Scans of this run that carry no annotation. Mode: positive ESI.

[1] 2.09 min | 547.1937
233.078, 128 | 337.009, 24 | 337.105, 999 | 338.109, 180 | 339.112, 39

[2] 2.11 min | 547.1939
233.078, 159 | 261.096, 20 | 337.104, 999 | 338.107, 189 | 339.110, 29

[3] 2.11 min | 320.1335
113.065, 394 | 127.012, 522 | 152.071, 416 | 215.025, 401 | 215.142, 469 | 223.007, 424 | 247.154, 446 | 261.130, 484 | 303.145, 424 | 320.132, 999

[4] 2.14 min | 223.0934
121.064, 72 | 149.015, 102 | 168.051, 93 | 186.078, 80 | 199.054, 75 | 201.049, 113 | 207.065, 63 | 207.092, 82 | 221.078, 88 | 223.092, 999

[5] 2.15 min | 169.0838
95.085, 121 | 109.032, 157 | 125.056, 88 | 133.062, 102 | 151.079, 110 | 169.083, 999

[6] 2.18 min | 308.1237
106.067, 101 | 171.045, 87 | 189.160, 76 | 201.048, 80 | 205.071, 72 | 215.068, 452 | 216.079, 93 | 221.020, 86 | 271.104, 78 | 308.123, 999

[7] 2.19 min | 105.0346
104.995, 131 | 105.034, 999 | 105.142, 39 | 105.235, 68

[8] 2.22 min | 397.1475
105.035, 77 | 163.072, 94 | 197.103, 77 | 209.075, 375 | 210.084, 107 | 232.072, 78 | 235.087, 162 | 237.068, 99 | 241.104, 76 | 397.148, 999

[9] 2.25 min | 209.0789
91.057, 60 | 105.035, 226 | 125.093, 67 | 149.055, 288 | 178.068, 64 | 179.032, 63 | 179.966, 59 | 194.047, 124 | 194.063, 116 | 209.077, 999

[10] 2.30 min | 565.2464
160.993, 69 | 226.110, 75 | 250.104, 76 | 251.045, 98 | 251.125, 999 | 252.130, 177 | 253.007, 73 | 337.102, 493 | 338.114, 97 | 365.136, 368

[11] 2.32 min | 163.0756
105.014, 61 | 105.034, 209 | 105.072, 80 | 118.075, 42 | 139.983, 66 | 163.073, 999

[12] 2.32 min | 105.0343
105.028, 999 | 105.071, 166 | 105.223, 35 | 105.418, 53

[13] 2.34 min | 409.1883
111.048, 93 | 171.064, 100 | 205.026, 109 | 239.062, 96 | 247.101, 114 | 249.007, 99 | 299.065, 110 | 391.195, 184 | 407.174, 109 | 409.192, 999

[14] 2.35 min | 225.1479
99.080, 567 | 125.013, 605 | 150.069, 624 | 155.054, 663 | 155.070, 701 | 181.087, 576 | 207.061, 653 | 207.136, 999 | 208.135, 490 | 209.076, 595

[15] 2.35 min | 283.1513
139.112, 122 | 149.130, 120 | 167.144, 156 | 207.084, 106 | 249.150, 103 | 265.120, 161 | 265.144, 109 | 265.239, 103 | 267.160, 119 | 283.150, 999

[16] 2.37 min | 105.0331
105.034, 999 | 105.077, 253

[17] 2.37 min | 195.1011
105.031, 414 | 136.036, 494 | 167.040, 575 | 168.109, 515 | 176.120, 393 | 177.073, 414 | 179.075, 999

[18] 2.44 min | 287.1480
101.069, 168 | 163.077, 177 | 164.985, 170 | 167.074, 737 | 195.102, 494 | 211.088, 241 | 213.113, 999 | 214.099, 184 | 214.115, 180 | 243.040, 163

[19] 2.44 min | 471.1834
233.070, 246 | 234.087, 92 | 235.093, 77 | 261.109, 377 | 262.107, 52 | 337.098, 50 | 440.166, 45 | 441.178, 61 | 469.130, 57 | 471.185, 999

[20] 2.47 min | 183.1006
119.081, 318 | 124.085, 227 | 125.063, 299 | 125.105, 279 | 141.964, 182 | 159.938, 376 | 165.089, 999 | 171.113, 253

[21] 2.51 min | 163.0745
105.024, 253 | 163.076, 999

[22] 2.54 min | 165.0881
84.961, 167 | 105.015, 101 | 105.035, 253 | 109.065, 106 | 109.104, 172 | 125.968, 165 | 137.091, 103 | 138.973, 128 | 147.044, 93 | 165.088, 999

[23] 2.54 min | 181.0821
93.073, 170 | 95.088, 121 | 105.043, 155 | 131.975, 138 | 135.110, 115 | 139.114, 113 | 139.955, 132 | 159.968, 164 | 163.118, 115 | 181.084, 999

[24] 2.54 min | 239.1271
105.034, 257 | 118.083, 118 | 147.035, 118 | 151.091, 127 | 163.073, 999 | 164.072, 226 | 177.149, 170 | 221.104, 112 | 223.038, 119 | 223.135, 215

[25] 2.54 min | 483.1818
115.077, 43 | 163.056, 50 | 219.104, 43 | 225.106, 72 | 257.041, 52 | 265.004, 55 | 283.154, 52 | 337.099, 45 | 481.221, 109 | 483.185, 999

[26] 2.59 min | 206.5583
165.124, 545 | 177.050, 409 | 187.023, 613 | 189.107, 579 | 195.046, 999 | 202.958, 829 | 205.047, 443

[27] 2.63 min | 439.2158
103.036, 111 | 127.034, 455 | 145.047, 431 | 163.061, 999 | 265.095, 141 | 267.151, 111 | 271.073, 200 | 289.090, 317 | 307.098, 783 | 437.239, 293

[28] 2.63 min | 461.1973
163.084, 57 | 185.043, 73 | 233.082, 92 | 249.110, 62 | 251.087, 137 | 251.110, 60 | 295.029, 53 | 299.152, 58 | 399.186, 109 | 461.199, 999

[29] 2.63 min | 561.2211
213.044, 164 | 227.017, 77 | 231.045, 121 | 249.060, 325 | 337.105, 354 | 387.132, 999 | 388.132, 174 | 389.151, 74 | 405.134, 90 | 559.158, 80

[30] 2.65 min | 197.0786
91.045, 206 | 105.027, 192 | 121.069, 203 | 124.080, 103 | 167.107, 185 | 173.124, 247 | 179.078, 227 | 197.077, 999

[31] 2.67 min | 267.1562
97.061, 20 | 181.056, 20 | 187.050, 27 | 209.116, 26 | 231.150, 28 | 249.112, 185 | 250.113, 22 | 265.115, 22 | 265.141, 32 | 267.154, 999

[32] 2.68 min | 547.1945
233.079, 105 | 234.087, 37 | 309.116, 24 | 337.004, 20 | 337.102, 999 | 338.106, 209 | 339.112, 27 | 365.131, 77 | 367.128, 21 | 544.175, 20

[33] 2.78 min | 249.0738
105.072, 134 | 160.994, 140 | 165.092, 147 | 196.104, 210 | 196.998, 134 | 213.142, 215 | 216.059, 132 | 221.047, 165 | 231.086, 127 | 249.076, 999

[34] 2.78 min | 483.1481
105.035, 156 | 237.105, 168 | 239.122, 126 | 268.121, 120 | 291.039, 163 | 315.131, 138 | 395.150, 143 | 481.224, 213 | 481.260, 550 | 483.143, 999

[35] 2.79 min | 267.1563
122.062, 21 | 190.060, 23 | 191.092, 21 | 209.121, 25 | 215.103, 27 | 249.108, 45 | 249.148, 40 | 250.118, 22 | 265.109, 48 | 267.156, 999

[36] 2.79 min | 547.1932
233.043, 25 | 233.078, 155 | 234.090, 24 | 251.111, 24 | 337.104, 999 | 338.107, 183 | 339.110, 36 | 545.192, 24

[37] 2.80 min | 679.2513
337.104, 429 | 338.105, 130 | 365.134, 999 | 366.060, 24 | 366.134, 217 | 367.137, 32

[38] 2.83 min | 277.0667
105.033, 658 | 105.052, 885 | 109.067, 670 | 125.082, 670 | 155.089, 834 | 201.081, 658 | 217.074, 999 | 255.093, 999 | 259.091, 695 | 259.148, 695

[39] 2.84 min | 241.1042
118.092, 96 | 127.068, 69 | 143.109, 124 | 161.099, 123 | 183.106, 131 | 202.069, 77 | 207.137, 76 | 223.096, 99 | 223.135, 100 | 241.104, 999

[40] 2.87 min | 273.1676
105.071, 55 | 116.073, 62 | 123.122, 47 | 157.017, 61 | 181.092, 46 | 210.963, 47 | 255.123, 37 | 257.132, 38 | 261.069, 42 | 273.165, 999

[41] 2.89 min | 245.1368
160.990, 91 | 163.107, 91 | 189.109, 96 | 199.034, 89 | 201.078, 94 | 209.151, 108 | 227.109, 142 | 227.123, 180 | 229.094, 101 | 245.135, 999

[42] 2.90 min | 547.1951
99.043, 94 | 193.080, 81 | 233.079, 206 | 234.080, 175 | 305.088, 82 | 307.152, 155 | 337.105, 999 | 338.107, 352 | 347.079, 92 | 545.266, 77

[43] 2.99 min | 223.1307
107.054, 81 | 121.066, 83 | 161.149, 109 | 163.133, 91 | 179.103, 91 | 180.074, 130 | 187.114, 124 | 207.129, 114 | 221.039, 81 | 223.131, 999

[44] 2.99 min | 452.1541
145.055, 53 | 163.057, 86 | 185.080, 999 | 186.086, 62 | 226.068, 46 | 268.079, 230 | 289.094, 54 | 291.121, 57 | 307.084, 47 | 452.155, 606

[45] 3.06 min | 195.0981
109.101, 116 | 119.073, 212 | 131.953, 154 | 132.092, 183 | 151.123, 161 | 160.121, 183 | 168.068, 164 | 168.100, 122 | 170.960, 145 | 195.099, 999

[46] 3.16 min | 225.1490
97.095, 367 | 99.082, 378 | 109.096, 340 | 127.108, 448 | 135.079, 313 | 145.090, 329 | 181.138, 324 | 202.173, 372 | 207.142, 999 | 209.144, 561

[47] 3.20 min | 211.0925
104.995, 50 | 105.036, 145 | 133.094, 52 | 149.014, 60 | 149.059, 999 | 150.065, 87 | 152.058, 70 | 175.112, 44 | 183.074, 133 | 193.122, 66

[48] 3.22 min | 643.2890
211.074, 853 | 212.078, 268 | 225.101, 241 | 253.093, 338 | 275.110, 300 | 297.151, 477 | 311.125, 756 | 312.132, 277 | 329.136, 999 | 330.142, 530

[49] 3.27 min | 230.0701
105.032, 999 | 106.038, 192 | 150.063, 621 | 160.995, 219 | 181.038, 174 | 197.013, 334 | 207.053, 212 | 212.098, 517 | 215.022, 516 | 230.068, 873

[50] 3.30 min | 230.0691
105.034, 999 | 149.059, 366 | 160.995, 312 | 163.029, 247 | 179.001, 202 | 197.010, 247 | 212.097, 247 | 215.018, 390 | 225.049, 191 | 230.070, 391

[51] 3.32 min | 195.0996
137.052, 71 | 149.052, 79 | 157.012, 65 | 178.094, 66 | 182.997, 64 | 195.098, 999

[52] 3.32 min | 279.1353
169.083, 174 | 197.065, 176 | 203.130, 195 | 211.072, 374 | 225.093, 655 | 237.055, 155 | 245.159, 331 | 255.119, 195 | 277.091, 200 | 279.135, 999

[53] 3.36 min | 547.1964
233.077, 126 | 335.183, 21 | 337.105, 999 | 338.110, 208

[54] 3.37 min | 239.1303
95.088, 94 | 97.103, 105 | 105.032, 148 | 105.069, 87 | 130.070, 93 | 133.106, 104 | 139.152, 98 | 163.075, 999 | 164.080, 172 | 222.167, 130

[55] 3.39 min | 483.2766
89.052, 402 | 89.064, 308 | 90.068, 348 | 133.082, 707 | 145.046, 369 | 177.112, 999 | 261.108, 313 | 307.098, 537 | 365.126, 468 | 383.135, 498

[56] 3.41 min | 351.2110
149.052, 58 | 193.134, 53 | 210.074, 57 | 235.101, 91 | 262.124, 56 | 313.197, 52 | 349.104, 75 | 349.152, 193 | 349.203, 98 | 351.208, 999

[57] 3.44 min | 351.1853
123.083, 331 | 166.048, 363 | 181.121, 321 | 210.104, 336 | 217.127, 394 | 306.232, 363 | 334.125, 331 | 335.166, 405 | 349.119, 321 | 349.196, 999

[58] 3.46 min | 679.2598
95.088, 23 | 193.122, 23 | 337.104, 457 | 338.110, 72 | 365.077, 56 | 365.135, 999 | 365.191, 43 | 366.140, 154 | 367.144, 39 | 367.199, 40

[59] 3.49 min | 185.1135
97.064, 60 | 121.107, 135 | 122.086, 71 | 139.108, 388 | 140.114, 82 | 149.100, 79 | 157.114, 52 | 163.107, 70 | 182.121, 57 | 185.116, 999

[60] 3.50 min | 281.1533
107.049, 999 | 133.067, 365 | 147.077, 212 | 182.084, 215 | 187.108, 602 | 188.139, 229 | 197.010, 240 | 265.126, 542 | 265.251, 379 | 277.088, 368

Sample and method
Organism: Homo sapiens
MS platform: maXis
Preparation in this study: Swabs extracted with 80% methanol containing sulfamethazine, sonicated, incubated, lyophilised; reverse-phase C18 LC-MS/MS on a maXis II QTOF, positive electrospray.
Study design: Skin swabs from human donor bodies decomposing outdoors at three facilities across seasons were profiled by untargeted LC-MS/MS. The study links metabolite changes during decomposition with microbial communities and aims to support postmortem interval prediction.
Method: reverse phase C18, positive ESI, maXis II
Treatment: decomposition of donor body outdoors
Material: skin swab
Extract: 80% methanol
Clinical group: deceased
Data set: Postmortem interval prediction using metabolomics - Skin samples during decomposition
